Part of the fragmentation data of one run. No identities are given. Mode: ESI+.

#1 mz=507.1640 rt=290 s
- dominant [50-100%]: 392.0655, 448.1280
- intermediate [15-50%]: 336.0031
- minor [0-15%]: 189.0904, 247.1323, 334.9955, 345.0157, 350.0547, 374.0554, 391.0570, 393.0686, 449.1314, 453.2620

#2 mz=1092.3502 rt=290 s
- dominant [50-100%]: 392.0651, 448.1275
- intermediate [15-50%]: 336.0028
- minor [0-15%]: 345.0154, 374.0548, 393.0679, 449.1305

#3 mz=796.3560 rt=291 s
- dominant [50-100%]: 392.0672, 448.1278, 459.2055, 599.2524
- intermediate [15-50%]: 391.0700, 402.1477, 600.2546
- minor [0-15%]: 230.0747, 242.0745, 258.0694, 262.1008, 307.0128, 335.0074, 336.0035, 345.0154, 354.1274, 363.0737, 374.0615, 384.1371, 393.0700, 419.1742, 429.1946, 430.1989, 449.1311, 460.2089, 569.2425

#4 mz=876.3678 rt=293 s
- dominant [50-100%]: 392.0653, 448.1278
- minor [0-15%]: 336.0030, 345.0154, 374.0547, 390.0700, 393.0683, 446.1326, 449.1310, 679.2648

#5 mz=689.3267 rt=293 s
- dominant [50-100%]: 355.1506, 357.1660
- intermediate [15-50%]: 177.0518, 201.0882, 356.1539
- minor [0-15%]: 203.1038, 358.1694

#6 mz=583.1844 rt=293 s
- dominant [50-100%]: 385.1323, 406.0936
- intermediate [15-50%]: 378.0988, 539.1956, 583.1861
- minor [0-15%]: 270.0416, 288.0520, 346.0730, 374.0663, 376.0829, 386.1386, 394.0932, 407.0965, 479.1747, 507.1688, 540.1984

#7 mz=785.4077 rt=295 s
- dominant [50-100%]: 453.2459
- intermediate [15-50%]: 355.1506, 454.2491
- minor [0-15%]: 177.0517, 201.0882

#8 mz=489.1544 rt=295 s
- dominant [50-100%]: 392.0650, 448.1274
- intermediate [15-50%]: 336.0029
- minor [0-15%]: 278.9816, 334.9947, 345.0155, 350.0546, 374.0547, 391.0569, 393.0678, 449.1306

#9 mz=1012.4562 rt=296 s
- dominant [50-100%]: 458.1616, 635.2878, 653.2983
- intermediate [15-50%]: 388.0827, 389.0902, 392.0653, 426.1842, 438.1841, 448.1277, 605.2781, 636.2915, 654.3022
- minor [0-15%]: 288.0523, 311.0439, 336.0028, 358.1212, 372.1363, 390.0987, 393.0680, 402.0979, 403.1049, 408.1734, 413.0756, 449.1311, 456.1994, 459.1651, 499.1622, 526.2253, 587.2669, 590.2546, 604.2722, 607.2935, 617.2775, 623.2877, 671.3092, 694.3248

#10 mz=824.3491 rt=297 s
- dominant [50-100%]: 392.0653, 448.1278
- intermediate [15-50%]: 449.1307
- minor [0-15%]: 336.0027, 345.0155, 374.0558, 390.0692, 393.0679, 406.0934, 446.1328, 609.2360, 627.2467

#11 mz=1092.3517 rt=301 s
- dominant [50-100%]: 392.0648, 448.1272
- intermediate [15-50%]: 336.0027
- minor [0-15%]: 345.0153, 374.0546, 393.0675, 449.1302

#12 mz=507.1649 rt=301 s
- dominant [50-100%]: 392.0653, 448.1279
- intermediate [15-50%]: 336.0031
- minor [0-15%]: 345.0157, 374.0546, 391.0562, 393.0683, 449.1309

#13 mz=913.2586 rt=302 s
- dominant [50-100%]: 392.0651, 448.1275, 716.1533
- intermediate [15-50%]: 336.0030
- minor [0-15%]: 345.0154, 374.0548, 393.0681, 447.1208, 449.1306, 521.0651, 539.0760, 674.1423, 698.1423, 717.1557

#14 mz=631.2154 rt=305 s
- dominant [50-100%]: 378.0497, 392.0654, 434.1121
- intermediate [15-50%]: 448.1278
- minor [0-15%]: 334.9951, 336.0027, 336.0410, 345.0157, 360.0390, 379.0526, 393.0683, 416.1272, 435.1148, 449.1312

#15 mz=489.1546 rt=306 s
- dominant [50-100%]: 392.0651, 448.1276
- intermediate [15-50%]: 336.0030
- minor [0-15%]: 278.9817, 334.9948, 345.0156, 350.0547, 374.0549, 391.0569, 393.0681, 449.1307

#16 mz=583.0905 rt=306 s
- dominant [50-100%]: 583.0909
- intermediate [15-50%]: 315.0645, 509.0182
- minor [0-15%]: 212.9715, 226.9505, 230.9819, 287.0707, 288.0499, 316.0686, 385.2261, 386.9941, 388.0019, 392.0655, 403.9961, 405.0034, 422.0083, 423.0125, 425.1430, 439.0121, 444.0268, 453.0070, 464.1670, 465.9989, 481.0215, 485.0200, 485.1214, 488.0171, 508.0112, 510.0225, 526.0190, 527.0284, 529.1132

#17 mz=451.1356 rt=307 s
- dominant [50-100%]: 394.0700
- intermediate [15-50%]: 338.0073, 393.0681, 395.0722, 451.1349
- minor [0-15%]: 74.0963, 280.9865, 336.0008, 337.0046, 339.0095, 346.0188, 347.0202, 352.0591, 376.0600, 433.2164

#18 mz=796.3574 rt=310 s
- dominant [50-100%]: 392.0655, 448.1278
- intermediate [15-50%]: 378.1351, 449.1307
- minor [0-15%]: 336.0033, 345.0157, 374.0561, 391.0696, 393.0683, 419.1740, 427.1429, 516.1683, 599.2538

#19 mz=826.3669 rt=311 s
- dominant [50-100%]: 392.0653, 448.1277
- intermediate [15-50%]: 393.0677, 404.0775, 449.1307, 502.1511
- minor [0-15%]: 153.0542, 191.0698, 291.1584, 336.0030, 345.0157, 374.0557, 405.0807, 406.0937, 450.1347, 503.1552, 611.2520, 629.2626

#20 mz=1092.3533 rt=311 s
- dominant [50-100%]: 392.0648, 448.1272
- intermediate [15-50%]: 336.0027
- minor [0-15%]: 345.0153, 374.0547, 393.0676, 449.1301

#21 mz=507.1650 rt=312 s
- dominant [50-100%]: 392.0653, 448.1278
- intermediate [15-50%]: 336.0031
- minor [0-15%]: 345.0156, 350.0547, 374.0547, 393.0682, 449.1310

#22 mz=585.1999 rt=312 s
- dominant [50-100%]: 307.0128, 391.0700
- intermediate [15-50%]: 335.0076, 363.0750, 585.1993
- minor [0-15%]: 308.0158, 334.0730, 336.0106, 362.0679, 392.0733, 409.0805, 432.0963

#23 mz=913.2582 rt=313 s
- dominant [50-100%]: 392.0652, 448.1276, 716.1533
- intermediate [15-50%]: 336.0031
- minor [0-15%]: 345.0157, 374.0547, 393.0680, 447.1208, 449.1310, 521.0646, 537.0605, 539.0759, 674.1425, 698.1422, 717.1561

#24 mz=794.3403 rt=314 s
- dominant [50-100%]: 391.0701, 392.0674, 579.2260
- intermediate [15-50%]: 307.0128, 335.0077, 448.1278, 580.2291
- minor [0-15%]: 109.1010, 188.1555, 308.0157, 336.0050, 363.0752, 390.0707, 393.0679, 409.0806, 419.1741, 432.0966, 439.1791, 446.1322, 449.1311, 597.2375

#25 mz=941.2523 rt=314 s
- dominant [50-100%]: 392.0652, 448.1276
- minor [0-15%]: 336.0030, 345.0157, 374.0549, 393.0681, 449.1307

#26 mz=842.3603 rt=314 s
- dominant [50-100%]: 392.0653, 448.1276
- intermediate [15-50%]: 449.1309
- minor [0-15%]: 336.0030, 345.0157, 374.0551, 393.0682

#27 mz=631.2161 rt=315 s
- dominant [50-100%]: 378.0496, 392.0652, 434.1120
- intermediate [15-50%]: 448.1278
- minor [0-15%]: 336.0020, 336.0399, 345.0153, 360.0390, 379.0528, 393.0681, 435.1150, 449.1310

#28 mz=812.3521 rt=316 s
- dominant [50-100%]: 392.0653, 448.1277
- intermediate [15-50%]: 449.1306
- minor [0-15%]: 336.0030, 345.0154, 374.0554, 391.0695, 393.0680, 445.1903, 597.2369, 615.2472

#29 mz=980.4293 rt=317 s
- dominant [50-100%]: 392.0652, 448.1276
- intermediate [15-50%]: 679.3131
- minor [0-15%]: 326.0674, 336.0029, 345.0156, 374.0550, 393.0683, 449.1306, 605.2780, 636.2957, 680.3166

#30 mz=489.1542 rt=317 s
- dominant [50-100%]: 392.0650, 448.1274
- intermediate [15-50%]: 336.0029
- minor [0-15%]: 278.9815, 334.9948, 345.0155, 350.0546, 374.0546, 393.0678, 449.1305

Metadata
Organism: Alternaria
MS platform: Q Exactive
Preparation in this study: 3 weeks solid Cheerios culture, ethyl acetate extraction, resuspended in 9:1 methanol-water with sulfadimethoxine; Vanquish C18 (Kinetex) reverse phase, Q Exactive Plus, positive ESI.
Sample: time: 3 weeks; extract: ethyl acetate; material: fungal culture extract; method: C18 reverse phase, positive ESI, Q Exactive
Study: Chemical and Genetic Fungal Diversity
Tags: LCMS, ALTERNARIA
